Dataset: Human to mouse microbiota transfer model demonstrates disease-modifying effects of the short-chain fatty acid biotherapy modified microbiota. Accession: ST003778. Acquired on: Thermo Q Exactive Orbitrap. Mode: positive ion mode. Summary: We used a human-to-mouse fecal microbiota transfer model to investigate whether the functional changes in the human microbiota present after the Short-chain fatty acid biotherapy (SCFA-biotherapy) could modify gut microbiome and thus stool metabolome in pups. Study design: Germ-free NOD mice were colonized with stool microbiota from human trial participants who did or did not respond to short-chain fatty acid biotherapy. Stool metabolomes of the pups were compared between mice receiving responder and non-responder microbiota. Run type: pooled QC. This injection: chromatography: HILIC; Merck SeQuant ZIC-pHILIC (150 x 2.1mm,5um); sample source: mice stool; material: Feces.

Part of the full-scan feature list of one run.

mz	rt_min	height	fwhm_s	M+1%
397.1611	10.52	1.1e6	28	-
162.1128	10.53	5.6e6	21	-
188.1035	10.53	3.0e6	23	-
92.1103	10.53	1.9e6	13	-
329.1472	10.53	1.5e6	34	-
289.1183	10.53	1.5e6	10	-
204.1674	10.53	1.4e6	8	-
401.1670	10.53	1.4e6	30	-
220.0827	10.53	1.1e6	24	-
456.2086	10.55	2.8e6	15	-
291.1334	10.55	1.6e6	11	-
325.1132	10.55	1.5e6	13	-
209.0921	10.55	1.1e6	27	-
322.1400	10.56	3.2e6	20	29
370.1616	10.56	2.8e6	15	-
236.1031	10.56	2.6e6	15	-
114.0551	10.56	2.5e6	43	-
221.1134	10.56	2.4e6	30	-
701.4937	10.56	1.3e6	78	-
295.1285	10.58	3.6e6	45	-
347.0953	10.58	3.2e6	24	-
367.1697	10.58	2.8e6	14	-
281.1432	10.58	1.8e6	14	-
320.1340	10.58	1.6e6	16	-
132.0918	10.58	1.5e6	15	-
369.1301	10.58	1.2e6	15	-
219.1344	10.58	1.2e6	13	-
170.0928	10.58	1.1e6	9	-
318.1186	10.58	1.1e6	20	-
399.2085	10.58	1.0e6	15	-
314.1593	10.59	3.2e6	63	-
359.1576	10.59	2.0e6	18	-
165.1027	10.59	1.5e6	23	-
237.0883	10.59	1.2e6	25	-
249.1450	10.59	1.0e6	7	-
142.0502	10.61	2.3e6	18	-
223.1082	10.61	1.8e6	35	-
203.0558	10.61	1.7e6	15	-
420.1614	10.61	1.6e6	15	-
142.0865	10.61	1.3e6	17	-
146.0814	10.62	4.0e6	15	-
449.2321	10.62	3.2e6	15	-
243.1344	10.62	2.1e6	21	-
142.0636	10.62	1.6e6	16	-
179.1069	10.62	1.6e6	30	-
341.2629	10.62	1.4e6	65	-
198.1132	10.62	1.3e6	14	-
372.0748	10.62	1.1e6	16	-
211.0914	10.62	1.1e6	14	-
213.0776	10.64	5.5e6	15	-
268.1179	10.64	4.9e6	26	-
242.0428	10.64	2.8e6	32	-
437.2402	10.64	2.7e6	13	-
364.1713	10.64	2.1e6	9	-
211.1180	10.64	2.1e6	14	-
152.0709	10.64	1.8e6	15	-
266.1135	10.64	1.5e6	21	-
483.2475	10.64	1.3e6	21	-
371.1814	10.64	1.1e6	7	-
331.0992	10.64	1.0e6	101	-
206.0817	10.64	1.0e6	8	-
308.1346	10.65	5.3e6	25	-
326.1453	10.65	3.0e6	19	-
231.0975	10.65	1.9e6	25	-
193.1422	10.65	1.6e6	25	-
368.1338	10.65	1.5e6	25	-
141.0548	10.65	1.5e6	10	-
310.1280	10.65	1.2e6	14	-
250.1290	10.67	3.0e6	39	-
355.2232	10.67	2.5e6	15	-
206.0664	10.67	2.3e6	14	-
433.1224	10.67	2.0e6	9	-
235.1020	10.67	1.6e6	21	-
194.1182	10.67	1.5e6	84	-
210.1131	10.67	1.3e6	22	-
280.0928	10.67	1.3e6	16	-
353.1338	10.67	1.1e6	6	-
156.0770	10.68	3.2e6	17	-
246.1451	10.68	2.8e6	18	-
250.1430	10.68	1.0e6	16	-
367.1492	10.70	3.5e6	27	-
192.0660	10.70	1.2e6	19	-
186.0884	10.70	1.1e6	11	-
415.1821	10.70	1.1e6	19	-
164.0921	10.71	4.3e6	26	-
240.0869	10.71	3.8e6	40	-
175.1083	10.71	2.4e6	22	-
333.1332	10.71	1.9e6	15	-
303.1807	10.71	1.4e6	14	-
371.1448	10.71	1.2e6	9	-
267.0966	10.71	1.1e6	14	-
207.0661	10.71	1.1e6	10	-
252.0246	10.71	1.0e6	15	-
208.0940	10.73	4.1e6	6	-
186.1131	10.73	3.9e6	16	-
203.1435	10.73	1.4e6	5	-
222.1130	10.73	1.2e6	8	-
172.0609	10.73	1.1e6	51	-
378.1768	10.74	5.2e6	66	-
220.1083	10.74	3.0e6	15	-
222.1340	10.74	2.5e6	17	-
298.1490	10.74	2.4e6	16	-
194.1030	10.74	1.8e6	22	-
352.1864	10.74	1.5e6	26	-
233.1011	10.74	1.3e6	21	-
556.1669	10.74	1.2e6	16	-
208.1176	10.76	4.8e6	18	-
254.1382	10.76	4.2e6	15	-
272.1250	10.76	3.3e6	66	-
300.1200	10.76	3.3e6	21	-
214.0716	10.76	2.9e6	19	-
300.1439	10.76	2.5e6	46	-
222.0769	10.76	2.5e6	23	-
392.1561	10.76	2.0e6	23	-
382.1623	10.76	1.5e6	21	-
188.1287	10.76	1.5e6	33	-
186.0879	10.76	1.2e6	13	-
267.1595	10.76	1.1e6	11	-
200.1031	10.76	1.1e6	20	-
284.1613	10.76	1.0e6	14	-
208.0815	10.77	5.5e6	15	-
329.1340	10.77	2.9e6	15	-
356.1470	10.77	2.0e6	18	-
134.0603	10.77	1.9e6	16	-
232.0819	10.77	1.6e6	40	-
207.9820	10.77	1.5e6	15	-
144.0446	10.79	2.1e6	12	-
234.0875	10.79	1.9e6	13	-
246.0168	10.79	1.6e6	14	-
233.1130	10.79	1.4e6	20	-
341.1841	10.79	1.4e6	19	-
199.1081	10.79	1.0e6	16	-
415.1146	10.80	1.5e6	12	-
340.1238	10.80	1.3e6	24	-
148.0395	10.82	1.6e6	13	-
116.0496	10.82	1.5e6	15	-
417.2009	10.82	1.3e6	32	-
332.1826	10.82	1.2e6	25	-
424.1817	10.82	1.2e6	43	-
167.0819	10.83	4.3e6	14	-
537.1704	10.83	1.8e6	12	-
406.1720	10.83	1.4e6	25	-
418.1720	10.83	1.1e6	15	-
244.1294	10.85	4.5e6	24	-
208.0982	10.85	3.9e6	10	-
227.1282	10.85	3.8e6	19	-
208.0777	10.85	2.7e6	15	-
146.0716	10.85	2.5e6	24	-
214.1191	10.85	2.4e6	18	-
271.0812	10.85	2.4e6	15	-
368.1481	10.85	2.4e6	13	-
196.0720	10.85	2.3e6	21	-
225.0874	10.85	1.6e6	57	-
217.1079	10.85	1.4e6	36	-
138.0434	10.86	1.7e6	14	-
397.1611	10.86	1.1e6	9	-
274.2133	10.86	1.1e6	13	-
288.1434	10.88	3.4e6	18	-
475.3263	10.88	2.4e6	77	-
278.1125	10.88	2.1e6	14	-
498.1243	10.88	1.7e6	10	-
225.1233	10.88	1.4e6	21	-
270.1099	10.88	1.2e6	15	-
257.1244	10.88	1.1e6	61	-
301.0897	10.89	4.4e6	44	-
131.0899	10.89	3.6e6	15	-
175.0795	10.89	3.1e6	14	-
342.1556	10.89	2.7e6	22	-
266.0889	10.89	2.7e6	18	-
324.1111	10.89	2.1e6	18	-
349.1518	10.89	1.9e6	16	-
340.1584	10.89	1.8e6	27	-
199.0802	10.89	1.6e6	19	-
187.0585	10.89	1.3e6	26	-
202.1191	10.91	2.7e6	28	-
244.1548	10.91	2.2e6	17	-
373.1608	10.91	2.0e6	20	-
305.1499	10.91	2.0e6	17	-
147.0654	10.91	1.8e6	37	-
260.1028	10.91	1.3e6	17	-
335.1808	10.91	1.1e6	14	-
318.1178	10.91	1.1e6	12	-
295.1425	10.92	4.9e6	14	-
312.1570	10.92	1.2e6	5	-
235.1022	10.92	1.0e6	5	-
265.1185	10.94	2.7e6	24	-
290.0868	10.94	1.7e6	14	-
258.1455	10.94	1.1e6	25	-
308.1441	10.95	4.1e6	11	-
225.0984	10.95	4.0e6	19	-
214.1080	10.95	2.9e6	25	-
334.1764	10.95	2.8e6	18	-
311.1603	10.97	2.0e6	23	-
384.1872	10.97	1.7e6	17	-
467.2524	10.97	1.1e6	13	-
133.1055	10.98	5.3e6	17	-
397.1620	10.98	1.0e6	50	-
86.0965	11.00	5.3e6	16	-
219.1062	11.00	1.2e6	49	-
243.1231	11.02	4.6e6	14	-
148.0608	11.02	2.5e6	15	-
223.0950	11.02	1.1e6	25	-
375.1920	11.03	5.4e6	17	24
225.1124	11.03	2.9e6	15	-
179.1071	11.03	2.0e6	16	-
265.1054	11.03	2.0e6	12	-
261.1087	11.03	1.7e6	16	-
92.1104	11.03	1.5e6	17	-
456.2099	11.03	1.5e6	6	-
374.2176	11.03	1.3e6	9	-
410.2020	11.03	1.2e6	11	-
124.0397	11.03	1.0e6	18	-
176.1286	11.05	2.9e6	24	-
297.1812	11.05	2.6e6	13	-
178.0717	11.05	2.5e6	27	-
100.0758	11.05	1.3e6	17	-
172.0721	11.05	1.3e6	12	-
362.1568	11.05	1.0e6	15	-
150.0778	11.06	5.2e6	16	-
278.0890	11.06	4.1e6	17	-
213.0873	11.06	3.0e6	26	-
281.1129	11.06	2.7e6	40	-
565.1565	11.06	1.4e6	22	-
118.0777	11.06	1.4e6	15	-
152.0708	11.06	1.3e6	13	-
174.1242	11.08	5.5e6	15	-
187.0719	11.08	2.8e6	16	-
147.0767	11.08	1.3e6	25	-
284.1349	11.08	1.3e6	43	-
334.0926	11.09	2.4e6	18	-
183.0747	11.09	2.4e6	15	-
359.1439	11.09	1.9e6	20	-
243.0980	11.09	1.8e6	31	-
180.1162	11.09	1.1e6	16	-
118.0991	11.09	1.0e6	11	-
289.0923	11.11	2.8e6	45	-
227.1142	11.11	1.7e6	19	-
238.0825	11.11	1.1e6	15	-
118.1005	11.11	1.0e6	12	-
332.1501	11.12	1.9e6	25	-
278.1499	11.12	1.8e6	24	-
140.0539	11.12	1.6e6	16	-
323.1606	11.12	1.6e6	20	-
329.1711	11.12	1.3e6	63	-
387.1872	11.12	1.1e6	38	-
178.1079	11.14	2.7e6	43	-
236.0672	11.14	1.9e6	16	-
315.1562	11.14	1.8e6	16	-
282.1085	11.14	1.7e6	33	-
298.1146	11.14	1.7e6	36	-
371.1824	11.14	1.3e6	57	-
312.1262	11.15	3.4e6	14	-
252.0871	11.15	3.3e6	22	-
412.1468	11.15	1.8e6	22	-
255.1458	11.15	1.3e6	16	-
245.1864	11.15	1.0e6	9	-
325.1384	11.17	2.9e6	26	-
203.1396	11.17	2.0e6	22	-
299.1729	11.17	1.4e6	12	-
385.1603	11.17	1.0e6	5	-
273.1076	11.18	3.1e6	26	-
291.1440	11.18	2.9e6	16	-
292.1659	11.18	1.5e6	20	-
214.0825	11.18	1.4e6	30	-
209.0926	11.18	1.1e6	27	-
259.0797	11.18	1.1e6	44	-
298.1498	11.18	1.0e6	13	-
202.1082	11.20	4.5e6	51	-
344.1484	11.20	2.0e6	12	-
231.0865	11.20	1.4e6	24	-
288.0879	11.20	1.0e6	16	-
322.1497	11.20	1.0e6	42	-
246.0603	11.21	1.6e6	19	-
266.1602	11.21	1.5e6	13	-
281.1619	11.21	1.1e6	11	-
375.1584	11.21	1.1e6	46	-
324.1925	11.23	1.0e6	16	-
265.1551	11.24	2.2e6	15	-
288.2286	11.24	1.5e6	12	-
190.0716	11.24	1.5e6	22	-
350.1415	11.24	1.5e6	28	-
369.1654	11.24	1.3e6	38	-
202.0715	11.24	1.3e6	22	-
368.1548	11.24	1.2e6	10	-
172.0973	11.24	1.2e6	60	-
439.2555	11.24	1.1e6	17	-
472.2009	11.24	1.0e6	21	-
195.1135	11.26	2.5e6	14	-
144.6181	11.26	2.3e6	13	-
238.1290	11.26	1.2e6	19	-
104.1071	11.26	1.2e6	12	-
321.0759	11.26	1.1e6	13	-
256.1299	11.27	3.7e6	38	-
188.1034	11.27	3.4e6	18	-
112.0507	11.27	3.0e6	14	-
280.1645	11.27	2.0e6	13	-
119.0554	11.27	1.3e6	14	-
291.1069	11.27	1.2e6	57	-
158.0928	11.29	3.3e6	16	-
271.1289	11.29	3.0e6	61	-
236.1286	11.29	2.6e6	16	-
343.1984	11.29	2.5e6	21	-
322.1888	11.29	1.4e6	19	-
296.0744	11.29	1.3e6	19	-
281.1453	11.29	1.2e6	20	-
201.0759	11.29	1.2e6	30	-
416.1560	11.29	1.1e6	52	-
206.0462	11.30	3.7e6	15	-
245.1613	11.30	3.3e6	16	-
277.0903	11.30	2.6e6	59	-
180.0870	11.30	1.2e6	30	-
186.0686	11.30	1.1e6	14	-
191.1032	11.32	4.1e6	30	-
333.1550	11.32	1.7e6	16	-
454.1936	11.32	1.2e6	68	-
213.0973	11.33	3.7e6	47	-
333.1152	11.33	2.6e6	12	-
483.2472	11.33	1.7e6	13	-
300.1064	11.33	1.0e6	59	-
345.1310	11.35	1.4e6	21	-
468.1723	11.35	1.1e6	23	-
371.1445	11.35	1.1e6	13	-
216.0984	11.37	5.6e6	43	-
357.1646	11.37	3.1e6	54	-
309.1082	11.37	1.7e6	19	-
356.7092	11.37	1.5e6	20	-
138.0491	11.38	1.3e6	16	-
228.0870	11.40	5.4e6	52	-
331.2346	11.40	3.2e6	36	-
380.1561	11.40	2.5e6	32	-
341.1711	11.40	1.8e6	29	-
359.2405	11.40	1.8e6	20	-
294.1816	11.40	1.7e6	17	-
344.0923	11.40	1.4e6	13	-
272.1356	11.40	1.1e6	60	-
221.1137	11.40	1.0e6	37	-
261.1813	11.41	4.7e6	15	-
307.1656	11.41	3.6e6	17	19
277.1181	11.41	3.6e6	17	-
104.0530	11.41	2.6e6	14	-
314.1723	11.41	2.5e6	15	-
227.1394	11.41	2.3e6	21	-
182.1028	11.41	1.7e6	15	-
336.1922	11.41	1.7e6	20	-
111.0555	11.41	1.5e6	20	-
336.1667	11.41	1.4e6	12	-
401.1930	11.41	1.1e6	29	-
321.1450	11.43	1.3e6	22	-
361.2451	11.43	1.1e6	34	-
241.1073	11.44	1.6e6	18	-
249.1239	11.44	1.2e6	17	-
347.1820	11.44	1.1e6	30	-
391.1883	11.46	2.5e6	21	-
434.1658	11.46	2.4e6	47	-
410.1308	11.46	1.4e6	14	-
203.0925	11.46	1.1e6	34	-
186.0879	11.47	2.2e6	16	-
177.0762	11.47	1.4e6	24	-
313.1529	11.47	1.1e6	16	-
283.1289	11.49	5.5e6	23	-
138.0553	11.49	4.3e6	24	-
224.0923	11.49	3.6e6	37	18
219.0870	11.49	2.5e6	22	-
251.1397	11.49	2.3e6	17	-
371.1590	11.49	1.9e6	26	-
285.1576	11.49	1.7e6	13	-
241.0823	11.49	1.4e6	27	-
375.2243	11.49	1.1e6	27	-
141.1138	11.49	1.0e6	15	-
276.1438	11.50	2.7e6	20	-
315.1180	11.52	2.8e6	22	17
217.0691	11.52	2.3e6	30	-
223.0940	11.52	1.2e6	14	-
382.1981	11.52	1.1e6	54	-
206.0666	11.53	2.4e6	16	-
159.0657	11.53	1.0e6	27	-
231.1342	11.55	1.5e6	22	-
173.0562	11.55	1.1e6	19	-
305.1351	11.55	1.1e6	39	-
286.1060	11.55	1.0e6	16	-
158.0452	11.56	1.9e6	18	-
431.1778	11.56	1.3e6	24	-
142.0867	11.56	1.1e6	20	-
175.0719	11.59	4.6e6	35	-
385.1723	11.59	1.5e6	38	-
433.1826	11.59	1.2e6	13	-
295.1655	11.61	4.4e6	17	-
293.1137	11.61	3.8e6	25	-
320.1630	11.61	3.0e6	16	-
225.0874	11.61	1.7e6	35	-
362.1443	11.61	1.4e6	39	-
270.1091	11.61	1.4e6	23	-
197.0543	11.61	1.1e6	17	-
189.1379	11.61	1.1e6	6	-
186.0767	11.63	5.6e6	21	-
197.0927	11.63	2.6e6	22	-
255.0968	11.63	1.9e6	23	-
153.0550	11.63	1.5e6	20	-
350.1437	11.63	1.2e6	35	-
345.2239	11.63	1.0e6	21	-
